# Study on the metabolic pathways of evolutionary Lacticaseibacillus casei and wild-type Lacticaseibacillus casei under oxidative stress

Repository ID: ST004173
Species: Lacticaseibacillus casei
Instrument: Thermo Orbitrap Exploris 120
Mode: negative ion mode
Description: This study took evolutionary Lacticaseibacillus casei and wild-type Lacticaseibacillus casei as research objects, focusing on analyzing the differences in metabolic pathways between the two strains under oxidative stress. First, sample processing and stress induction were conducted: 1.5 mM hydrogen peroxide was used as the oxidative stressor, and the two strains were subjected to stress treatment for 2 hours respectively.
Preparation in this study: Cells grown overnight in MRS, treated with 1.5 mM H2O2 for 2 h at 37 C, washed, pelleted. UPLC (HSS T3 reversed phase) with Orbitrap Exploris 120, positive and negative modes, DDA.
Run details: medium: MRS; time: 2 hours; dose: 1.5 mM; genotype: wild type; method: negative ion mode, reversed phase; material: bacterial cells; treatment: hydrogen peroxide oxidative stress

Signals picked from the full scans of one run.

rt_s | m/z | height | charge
286 | 96.970 | 6.4e5 | -
286 | 498.290 | 5.4e5 | 1
286 | 443.257 | 4.5e5 | 1
286 | 118.927 | 1.1e6 | -
286 | 289.070 | 4.7e5 | -
286 | 369.013 | 4.5e5 | -
287 | 394.942 | 1.9e6 | 1
287 | 115.921 | 2.1e6 | -
287 | 132.923 | 5.8e5 | -
287 | 259.192 | 4.9e5 | 1
288 | 75.009 | 2.8e6 | -
288 | 118.927 | 1.4e6 | -
288 | 91.004 | 1.3e6 | -
288 | 985.502 | 4.9e5 | 1
288 | 118.933 | 4.4e5 | -
288 | 87.009 | 3.0e6 | -
288 | 275.041 | 1.5e6 | -
288 | 129.056 | 8.6e5 | -
288 | 98.939 | 1.1e6 | -
288 | 102.934 | 5.3e5 | -
288 | 119.035 | 4.9e5 | -
288 | 118.933 | 4.5e5 | -
288 | 337.955 | 4.1e5 | -
289 | 335.958 | 4.1e5 | -
289 | 214.088 | 8.4e5 | 1
289 | 243.160 | 3.0e6 | 1
290 | 115.921 | 2.2e6 | -
290 | 383.303 | 8.5e5 | 1
290 | 129.056 | 7.3e5 | -
290 | 311.223 | 2.6e6 | 1
290 | 192.929 | 1.2e6 | -
290 | 118.933 | 4.2e5 | -
291 | 193.087 | 1.5e6 | 1
292 | 75.009 | 2.7e6 | -
292 | 180.103 | 8.0e5 | 1
292 | 101.024 | 8.5e5 | -
292 | 116.924 | 4.0e5 | -
293 | 96.970 | 5.9e5 | -
293 | 249.113 | 4.1e5 | -
293 | 87.009 | 2.6e6 | -
294 | 237.113 | 1.0e6 | 1
294 | 407.280 | 1.0e6 | 1
294 | 453.286 | 1.6e6 | 1
294 | 242.140 | 9.3e5 | 1
294 | 485.282 | 9.0e5 | -
295 | 101.934 | 2.7e6 | -
295 | 276.124 | 5.5e5 | 1
295 | 300.255 | 4.7e5 | 1
295 | 311.169 | 2.2e6 | -
295 | 132.923 | 6.8e5 | -
296 | 148.919 | 4.9e5 | -
296 | 98.939 | 1.3e6 | -
296 | 253.145 | 4.2e5 | 1
296 | 309.174 | 8.5e5 | -
296 | 118.933 | 4.7e5 | -
296 | 312.172 | 4.1e5 | -
297 | 101.934 | 3.0e6 | -
297 | 114.934 | 2.7e6 | -
297 | 105.019 | 4.1e5 | -
297 | 177.092 | 1.2e6 | 1
297 | 91.004 | 1.3e6 | -
297 | 437.291 | 1.9e6 | 1
297 | 117.019 | 8.6e5 | -
298 | 118.927 | 1.5e6 | -
299 | 349.215 | 1.5e6 | -
299 | 413.164 | 9.7e5 | 1
299 | 309.207 | 9.2e5 | -
299 | 381.226 | 8.1e5 | 1
299 | 461.169 | 5.5e5 | -
299 | 351.212 | 4.8e5 | 1
299 | 87.009 | 2.7e6 | -
299 | 101.024 | 8.3e5 | -
299 | 447.134 | 5.9e5 | -
299 | 101.934 | 2.8e6 | -
299 | 118.933 | 5.4e5 | -
300 | 75.009 | 2.7e6 | 1
300 | 91.004 | 1.3e6 | -
300 | 128.035 | 8.3e5 | -
300 | 329.233 | 2.3e6 | 1
301 | 448.307 | 4.5e5 | 1
301 | 700.323 | 4.8e5 | -
301 | 101.934 | 2.7e6 | -
302 | 87.009 | 2.5e6 | -
302 | 221.155 | 4.0e5 | -
303 | 101.934 | 2.9e6 | -
303 | 236.105 | 5.2e5 | -
303 | 118.927 | 1.5e6 | -
304 | 98.939 | 1.4e6 | -
306 | 214.859 | 1.0e6 | -
306 | 101.934 | 3.0e6 | -
306 | 113.024 | 6.2e5 | -
307 | 116.934 | 6.5e5 | -
307 | 101.934 | 3.1e6 | -
307 | 217.854 | 2.3e6 | -
307 | 646.330 | 9.0e5 | -
307 | 98.939 | 1.3e6 | -
308 | 700.824 | 4.2e5 | 1
308 | 327.218 | 6.2e5 | 1
309 | 129.056 | 6.7e5 | -
309 | 101.934 | 2.9e6 | -
